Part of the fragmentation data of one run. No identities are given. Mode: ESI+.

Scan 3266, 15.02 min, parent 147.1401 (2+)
strong (>30%): 86.097 87.100 88.103 130.113 147.139
medium (5-30%): 69.071 70.074 74.050 96.223
weak (<5%): 58.934 62.049 70.698 73.049 73.575 73.592 73.597 73.613 76.737 76.760 76.842 77.940 80.132 80.137 80.219 83.693 84.081 107.873 154.564

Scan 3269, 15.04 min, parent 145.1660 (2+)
strong (>30%): 86.097 128.107
medium (5-30%): 69.071 72.045
weak (<5%): 60.045

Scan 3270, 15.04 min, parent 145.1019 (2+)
strong (>30%): 86.097 128.107
medium (5-30%): 60.045 69.071 72.045

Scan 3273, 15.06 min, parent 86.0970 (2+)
strong (>30%): 86.097
medium (5-30%): 69.071
weak (<5%): 69.034

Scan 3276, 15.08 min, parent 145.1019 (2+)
strong (>30%): 86.097 128.107
medium (5-30%): 60.045 69.071 72.045

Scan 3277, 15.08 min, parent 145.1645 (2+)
strong (>30%): 86.097 128.107
medium (5-30%): 60.045 69.071 72.045

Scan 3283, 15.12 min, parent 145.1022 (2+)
strong (>30%): 86.097 128.107
medium (5-30%): 60.045 69.071 72.045

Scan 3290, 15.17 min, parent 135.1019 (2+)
strong (>30%): 59.050 73.066 79.679 79.732 83.257 96.225 153.909
medium (5-30%): 69.329 70.225 70.380 76.367 79.653 79.661 79.744 83.327 111.062 121.785 131.955

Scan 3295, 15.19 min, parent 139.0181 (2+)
strong (>30%): 56.966
medium (5-30%): 64.411 67.486 73.094 73.098 73.116 73.165 73.231 76.216 79.611 79.693 79.735 83.301 86.988 87.120 87.138 95.521 107.874 121.782 123.340 131.913 142.809 148.354 153.857 153.871

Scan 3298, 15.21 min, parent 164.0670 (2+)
strong (>30%): 100.025 118.035
medium (5-30%): 82.015 123.041

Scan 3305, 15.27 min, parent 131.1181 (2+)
strong (>30%): 72.082 114.092
medium (5-30%): 72.045 131.118

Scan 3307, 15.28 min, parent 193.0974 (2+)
strong (>30%): 146.060
medium (5-30%): 128.050 193.097

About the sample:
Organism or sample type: Homo sapiens
Instrument: Thermo Q Exactive HF hybrid Orbitrap
Study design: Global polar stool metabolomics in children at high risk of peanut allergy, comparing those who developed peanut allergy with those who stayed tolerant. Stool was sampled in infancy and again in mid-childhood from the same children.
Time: infancy
Clinical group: peanut allergic
Material: feces
This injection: allergic infant: Allergic infant; chromatography: HILIC; SeQuant ZIC-pHILIC (150 x 2.1 mm,5um)
Data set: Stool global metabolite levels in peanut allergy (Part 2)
